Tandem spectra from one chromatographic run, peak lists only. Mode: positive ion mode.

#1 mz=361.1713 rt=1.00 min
86.099 100
87.057 14
88.041 15
120.065 17
129.104 21
130.057 25
133.062 15
136.064 19
141.104 18
143.118 38
147.077 38
156.101 20
171.112 18
185.165 28
193.080 28
197.126 14
201.124 33
202.124 14
213.161 24
229.121 37
244.092 43
247.125 19
258.135 21
286.138 25
343.191 15
344.163 23
359.189 16
361.175 26

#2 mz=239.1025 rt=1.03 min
84.082 8
106.053 8
112.091 12
119.049 27
120.081 7
123.043 28
125.071 6
130.052 5
130.085 10
136.075 93
137.078 6
147.046 7
148.043 9
155.084 9
165.055 33
166.058 7
182.080 72
183.094 14
193.094 42
194.101 15
196.140 6
201.118 6
213.089 6
215.002 7
221.092 7
236.958 7
237.122 6
239.105 100

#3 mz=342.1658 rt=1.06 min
86.099 6
95.086 6
110.072 9
116.072 17
118.091 10
156.072 10
160.078 6
166.091 8
169.137 10
171.152 10
185.161 5
197.138 7
199.108 17
208.148 6
209.067 6
211.146 10
215.133 10
227.105 13
229.077 5
229.113 8
240.057 6
245.111 47
314.216 6
326.174 7
331.215 12
340.144 14
340.196 9
342.164 100

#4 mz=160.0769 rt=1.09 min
84.082 15
86.099 15
97.973 19
101.073 10
113.070 9
116.049 7
116.987 8
125.982 7
129.101 15
130.066 11
130.087 6
130.965 9
131.013 8
131.977 11
132.076 7
133.037 9
141.957 14
143.120 15
160.076 100

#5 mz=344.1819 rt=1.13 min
86.100 21
102.057 20
118.090 24
130.051 18
147.079 51
148.074 10
160.077 32
169.135 16
173.091 23
173.125 22
183.152 21
185.166 16
187.108 15
194.094 11
197.128 42
199.103 10
199.137 11
200.137 18
213.158 20
215.136 13
227.103 29
244.130 29
245.113 42
247.124 20
248.119 21
326.164 14
342.164 100
344.179 79

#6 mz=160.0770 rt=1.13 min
83.954 5
85.016 7
90.951 7
97.969 6
102.093 11
110.073 6
115.026 5
115.090 8
117.058 11
118.948 19
129.105 7
130.073 10
131.056 11
131.975 6
132.086 6
139.089 9
141.960 16
142.066 8
148.978 8
160.078 100

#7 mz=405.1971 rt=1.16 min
86.100 24
118.042 23
120.082 42
129.104 35
147.076 25
159.076 43
166.089 100
167.088 26
182.081 22
187.106 29
199.074 22
203.099 24
205.120 22
215.138 41
216.095 35
217.156 32
219.128 37
229.117 30
235.092 35
239.099 37
239.145 26
242.091 22
243.134 32
285.152 34
286.149 24
387.181 42
403.227 36
405.194 78

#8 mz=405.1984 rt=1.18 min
86.098 15
120.079 22
145.059 13
148.063 24
159.085 15
166.090 43
171.076 15
183.114 17
187.069 17
187.111 16
217.081 13
217.118 23
234.145 14
239.092 16
241.115 27
242.117 13
245.113 15
252.137 12
257.162 15
270.103 16
279.131 12
329.152 14
339.219 15
386.200 15
387.189 39
403.180 16
403.228 13
405.195 100

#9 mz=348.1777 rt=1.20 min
84.047 32
86.099 75
127.087 20
129.102 17
130.051 71
147.078 82
148.079 19
173.131 76
183.110 20
187.148 27
199.142 18
201.123 94
215.141 60
217.082 31
228.133 61
229.123 27
230.112 49
231.106 19
235.097 60
242.150 57
243.131 60
260.091 19
312.152 27
329.145 22
329.184 77
330.166 32
330.183 33
348.179 100

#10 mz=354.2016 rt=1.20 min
86.101 13
102.054 13
110.064 17
120.083 57
121.085 14
132.104 31
143.120 45
147.072 10
149.065 8
165.086 9
166.087 59
187.108 10
188.066 64
189.067 14
189.125 100
190.127 15
191.077 9
211.146 9
221.109 13
222.094 9
226.155 12
239.106 9
258.058 9
261.110 11
274.975 10
348.145 10
349.166 9
352.147 14

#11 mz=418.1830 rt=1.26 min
86.098 14
119.036 7
121.083 4
137.046 100
138.051 20
138.096 4
143.121 11
147.078 5
164.092 4
187.988 4
199.074 6
202.083 5
204.101 4
215.137 6
219.128 5
233.151 4
243.140 4
247.111 5
249.121 4
253.093 4
253.126 7
297.092 4
301.119 6
302.096 4
356.192 4
373.171 4
416.230 9
418.187 6

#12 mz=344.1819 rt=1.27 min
86.100 29
116.074 45
117.076 24
133.057 18
147.078 48
161.080 20
173.094 19
173.130 31
181.102 21
183.112 20
185.163 21
199.084 20
201.128 22
213.098 19
213.155 24
229.118 21
230.111 32
244.132 50
245.078 18
245.111 20
246.140 19
247.131 27
311.290 17
326.177 46
327.168 17
329.177 35
342.168 25
344.181 100

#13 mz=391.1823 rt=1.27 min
86.099 53
87.100 32
102.059 19
129.068 21
129.102 59
130.054 43
147.076 91
150.059 29
171.112 27
173.129 24
191.073 20
198.098 24
203.135 21
207.077 31
215.140 41
219.102 20
225.121 44
235.088 43
243.133 59
244.113 35
258.109 78
260.163 20
264.105 20
372.203 30
373.177 49
376.109 20
389.208 100
391.184 98

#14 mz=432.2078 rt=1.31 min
86.098 26
116.070 22
120.080 65
143.120 20
152.057 81
166.084 41
172.068 25
178.986 20
184.069 22
185.096 19
201.125 31
214.116 19
215.136 28
216.140 26
217.119 26
219.101 21
229.151 22
243.108 28
245.119 18
265.085 34
267.016 24
267.132 45
287.172 21
298.111 19
384.198 22
430.193 57
430.231 40
432.213 100

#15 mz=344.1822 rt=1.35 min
86.066 22
86.100 53
102.059 30
110.065 29
116.071 27
118.088 78
127.047 22
130.051 45
133.060 80
147.078 32
156.080 36
169.132 60
173.087 30
173.126 33
181.100 44
183.115 26
185.165 59
197.128 29
210.074 21
213.096 23
213.158 77
227.105 52
229.119 44
230.115 52
231.099 34
244.129 100
329.180 30
342.166 66

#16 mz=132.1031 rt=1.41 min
84.072 3
84.086 5
84.960 3
86.099 100
86.995 3
87.091 4
103.054 26
104.061 9
105.046 5
114.991 6
117.975 2
121.034 5
130.089 3
132.103 83

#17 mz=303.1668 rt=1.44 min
86.099 77
118.087 29
127.047 14
132.105 20
139.075 14
143.118 56
147.079 23
156.104 15
157.133 30
159.086 13
171.113 100
172.071 22
172.117 25
175.109 14
185.094 22
185.133 24
186.094 14
187.073 13
187.143 30
191.103 24
201.123 43
203.100 39
215.137 14
229.116 27
285.152 29
287.152 22
301.182 16
303.170 32

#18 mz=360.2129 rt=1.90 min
86.099 61
116.071 5
130.052 5
132.102 6
143.119 4
147.078 5
148.061 31
173.093 9
185.165 74
186.123 4
186.168 11
191.101 5
199.182 7
213.159 100
214.166 13
215.141 10
227.176 12
231.066 3
242.151 5
243.135 9
244.131 9
245.114 16
246.136 4
247.130 22
261.145 7
343.196 4
358.212 28
360.212 50

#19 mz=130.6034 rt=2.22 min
84.046 6
84.083 66
84.960 2
86.099 100
87.102 6
87.872 3
88.956 3
99.092 4
101.108 3
102.046 6
102.091 4
113.060 3
117.057 4
128.073 3

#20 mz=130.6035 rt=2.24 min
84.083 100
85.086 4
86.007 2
86.075 4
86.099 91
101.110 3
102.848 2
112.072 3
112.086 2
114.114 2
129.102 10

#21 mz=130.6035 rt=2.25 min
84.044 2
84.083 100
86.099 72
87.100 5
104.060 3
106.952 4
112.088 3
112.115 2
129.102 12

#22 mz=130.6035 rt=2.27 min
84.046 9
84.083 74
85.085 2
86.098 100
87.099 2
101.112 4
102.094 4
122.093 3

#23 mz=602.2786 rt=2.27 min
86.096 3
116.070 3
127.053 3
127.088 6
155.082 11
157.063 3
171.074 3
183.146 3
185.059 3
187.070 3
187.108 4
200.142 3
212.104 6
227.104 4
229.156 57
230.156 13
244.096 3
245.118 3
260.196 3
286.176 16
311.095 4
343.187 3
374.131 9
430.228 4
584.272 4
599.288 4
600.299 7
602.280 100

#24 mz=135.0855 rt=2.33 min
86.100 100
87.103 9
95.063 5
110.074 63
111.060 7
111.078 8
126.091 4
130.101 3
135.085 73

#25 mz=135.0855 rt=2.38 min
83.062 13
84.078 5
86.098 58
87.103 12
110.073 92
111.079 6
120.088 8
121.033 2
121.054 4
130.095 4
135.086 100

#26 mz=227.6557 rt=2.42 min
84.048 6
84.083 9
86.099 100
98.063 6
102.054 4
110.072 20
116.069 8
125.073 4
129.105 20
130.050 4
130.086 15
143.127 5
147.055 4
147.113 11
156.078 25
157.133 4
171.112 30
178.132 4
183.148 10
195.111 3
200.142 5
201.119 5
209.102 5
211.143 4
214.086 3
219.113 11
221.110 5
226.150 5

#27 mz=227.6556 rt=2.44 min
84.083 13
86.098 100
98.062 6
110.073 13
125.069 4
126.058 8
129.104 16
130.087 5
141.065 3
147.111 14
156.078 15
157.096 4
158.080 4
171.112 16
173.083 3
181.102 4
183.089 5
183.153 4
195.118 3
199.185 5
205.108 3
209.100 4
211.141 5
213.122 4
216.093 3
220.122 5
223.077 4
226.154 16

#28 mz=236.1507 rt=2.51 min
84.046 31
84.083 52
86.100 40
101.111 13
110.072 8
112.091 10
115.088 11
129.105 100
130.051 31
141.106 7
147.079 8
147.115 11
155.121 12
156.080 17
173.126 8
175.120 12
195.105 10
210.123 8
211.163 10
213.125 9
219.121 9
226.155 20
227.104 19
227.146 15
228.143 8
228.173 17
229.175 9
236.152 17

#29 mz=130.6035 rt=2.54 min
84.083 64
86.099 100
87.103 5
101.109 3
129.103 5

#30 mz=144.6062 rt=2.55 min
84.084 3
86.098 100
87.054 3
87.103 5
106.062 4
112.075 4
115.088 4
116.073 16
117.075 3
120.064 2
122.118 4
126.129 2
129.103 6
130.099 19
141.071 3

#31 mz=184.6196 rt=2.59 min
80.883 3
84.046 3
84.083 8
86.099 81
110.024 3
110.072 37
111.078 6
114.087 3
116.071 3
119.052 3
120.080 3
122.096 3
129.105 4
136.077 8
138.068 3
147.111 4
147.843 4
148.115 3
153.069 2
156.076 100
157.078 7
157.131 4
161.037 4
166.060 5
167.103 4
168.066 3
175.078 2
175.123 3

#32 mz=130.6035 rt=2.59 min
84.083 66
85.086 6
86.099 100
87.101 3
129.103 3

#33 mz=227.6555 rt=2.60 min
84.046 8
84.083 18
86.099 100
87.104 6
101.112 4
110.073 17
111.076 5
112.087 3
126.058 9
129.103 15
130.090 5
143.121 7
147.114 16
148.118 4
156.078 20
162.116 4
166.065 4
171.114 24
183.149 11
186.124 5
195.109 4
199.143 3
200.137 3
205.114 5
209.097 3
209.129 7
211.151 11
219.118 4

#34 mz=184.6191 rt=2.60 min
83.064 2
84.048 5
86.098 71
87.104 6
91.058 5
109.067 2
110.054 2
110.074 31
111.073 3
112.065 2
116.067 3
124.043 2
124.072 3
130.089 4
136.085 4
138.057 2
141.102 2
142.059 2
144.050 2
156.077 100
157.078 12
167.121 2
169.093 2
175.116 4
175.131 3
177.085 2
177.110 4
178.096 3

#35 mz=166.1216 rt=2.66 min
84.083 36
86.098 61
87.102 4
93.076 4
108.073 5
115.087 4
116.058 4
116.075 12
118.014 6
120.083 21
122.073 4
125.987 11
126.051 4
128.070 7
129.102 32
130.052 5
130.086 50
138.993 8
142.076 7
143.997 15
144.079 5
144.107 12
147.114 100
148.118 7
156.098 5
157.093 5
157.134 28
166.123 90

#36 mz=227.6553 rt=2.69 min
84.048 4
84.083 14
86.099 100
87.103 9
88.043 2
98.063 6
110.074 19
111.075 3
113.069 2
115.055 3
116.074 5
129.103 20
130.054 3
130.089 8
138.068 2
141.105 3
147.114 22
156.079 9
171.113 22
175.108 2
183.115 3
186.125 4
195.113 4
199.089 3
205.124 3
209.105 2
211.144 7
215.135 2

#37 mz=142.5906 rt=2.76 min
75.060 5
80.046 5
82.053 6
83.045 4
83.062 8
84.035 5
84.083 47
85.069 4
85.086 4
86.099 38
87.058 6
95.051 6
97.060 6
102.091 4
104.045 8
110.074 100
110.861 8
111.075 23
112.085 7
113.964 6
116.073 8
118.944 7
125.073 7
130.089 13
131.082 5
134.078 58
138.067 5

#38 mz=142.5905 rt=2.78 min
83.047 10
83.065 8
84.083 35
86.101 6
95.060 5
97.057 5
110.073 100
111.074 29
113.056 5
113.964 3
129.073 5
130.085 8
131.092 6
134.077 25
138.067 3

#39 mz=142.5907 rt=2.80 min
82.055 4
83.043 4
83.063 4
84.036 4
84.084 34
84.971 7
85.066 7
86.086 8
86.101 12
92.051 2
93.051 5
94.049 3
97.061 6
97.969 4
110.072 100
111.059 8
111.076 10
112.089 5
113.966 5
114.965 5
123.057 4
130.087 9
131.977 9
133.976 3
134.078 12
138.065 9

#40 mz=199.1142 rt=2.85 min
84.047 8
84.084 16
86.099 21
103.022 5
110.073 100
111.057 5
111.077 10
120.081 19
121.086 5
129.068 6
129.105 8
138.070 11
140.117 5
143.116 30
156.078 23
157.090 6
160.114 5
166.057 10
175.118 6
176.081 7
178.134 18
179.132 5
181.112 11
183.122 6
191.095 10
193.144 5
197.118 5
199.116 40

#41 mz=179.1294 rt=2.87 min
84.083 30
86.099 100
101.110 4
102.057 3
102.113 3
110.074 12
116.070 8
120.066 3
129.103 24
130.088 23
131.090 4
138.068 3
138.094 3
147.072 3
147.114 37
148.115 4
151.101 2
156.079 8
159.113 5
167.085 4
172.118 5
173.100 3
174.135 4
175.115 3
179.129 79

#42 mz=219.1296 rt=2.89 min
83.067 7
84.047 11
84.083 9
86.099 76
87.102 12
88.041 8
91.059 6
110.072 66
116.072 14
120.068 11
129.109 6
143.118 14
156.078 100
157.078 11
157.134 68
166.058 8
166.087 6
167.093 6
171.114 8
185.129 16
189.114 7
199.182 7
204.102 8
206.035 6
209.127 9
212.120 6
213.104 10
219.132 9

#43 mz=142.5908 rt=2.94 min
83.046 8
83.063 4
84.083 25
85.069 6
86.099 5
93.046 6
95.052 3
107.098 3
110.029 2
110.072 100
111.076 22
130.088 9
133.914 2
134.076 20
138.064 2

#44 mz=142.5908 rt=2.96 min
83.064 6
84.083 39
85.066 2
85.087 4
86.099 6
97.063 5
110.072 100
111.075 31
112.090 5
113.060 3
116.073 2
120.078 2
122.074 2
125.072 5
130.088 13
134.078 22
138.066 5

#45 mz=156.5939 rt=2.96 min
82.052 14
83.064 8
84.051 3
84.083 6
87.085 3
93.046 4
104.069 4
110.074 100
111.078 9
112.088 2
114.102 3
116.069 9
117.081 4
119.050 4
123.053 6
124.037 2
125.006 4
127.076 3
129.103 3
130.098 15
131.066 2
131.131 3
133.090 4
134.057 4
135.067 4
136.077 8
138.068 5
139.073 5

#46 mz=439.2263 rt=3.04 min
84.047 3
86.097 4
110.073 13
143.120 15
156.079 6
162.103 4
171.113 28
199.107 6
200.138 4
201.121 4
213.124 14
215.140 28
227.103 5
229.153 7
326.209 6
327.206 4
354.173 100
354.676 36
355.176 8
356.148 5
378.142 4
389.695 5
390.189 3
396.150 5
436.724 4
437.191 5
437.241 8
439.225 23

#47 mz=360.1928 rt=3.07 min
84.083 3
86.099 16
110.072 3
116.072 30
120.082 18
129.106 6
132.103 3
143.120 4
171.114 4
189.124 11
200.140 12
201.124 17
213.124 6
215.120 3
217.134 52
218.136 7
228.134 16
229.119 14
229.153 4
244.108 3
245.129 83
246.133 15
247.140 5
263.140 25
264.143 4
284.196 4
358.204 3
360.192 100

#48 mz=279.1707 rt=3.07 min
84.048 5
84.083 9
86.099 100
87.100 7
103.059 4
104.054 10
110.074 7
116.073 5
120.082 81
121.087 4
129.103 14
130.087 12
132.102 7
143.088 6
143.119 10
147.114 7
155.083 4
156.076 10
166.087 12
167.084 5
170.064 6
181.129 5
187.110 5
233.163 8
262.146 4
267.109 5
272.176 4
279.169 63

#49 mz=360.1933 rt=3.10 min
86.099 19
116.072 29
120.082 19
129.104 6
132.103 4
136.079 3
143.118 4
155.120 2
183.113 3
189.123 8
200.140 13
201.124 14
213.123 4
215.119 4
215.138 4
217.134 48
218.137 6
228.133 14
229.120 19
229.154 4
230.121 3
245.129 74
246.132 14
247.135 3
263.141 24
264.142 4
358.184 3
360.194 100

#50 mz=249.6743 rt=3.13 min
84.046 6
84.083 17
86.099 100
106.054 4
110.072 21
112.090 5
115.091 4
116.073 14
120.084 9
130.099 5
156.077 10
170.063 5
175.119 49
176.125 5
181.103 6
195.114 4
197.129 6
199.181 74
200.186 15
212.122 4
221.105 4
223.155 4
227.132 4
227.175 24
228.183 5
230.150 4
240.134 4
248.138 4

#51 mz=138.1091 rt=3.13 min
84.044 2
84.083 100
85.087 5
98.080 6
98.982 3
110.068 2
111.076 2
112.076 5
120.079 4
121.095 4
129.105 10
130.089 25
138.108 52

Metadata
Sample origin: Mus musculus
MS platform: maXis
Antibiotics: none
Health: SI, NASH, obese, CD8KO
Material: feces
Treatment: high-fat diet
Time: 11 months
Genotype: Cd8a knockout
Method: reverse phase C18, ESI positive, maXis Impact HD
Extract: ethanol-water (9:1)
Strain: C57Bl/6
Study: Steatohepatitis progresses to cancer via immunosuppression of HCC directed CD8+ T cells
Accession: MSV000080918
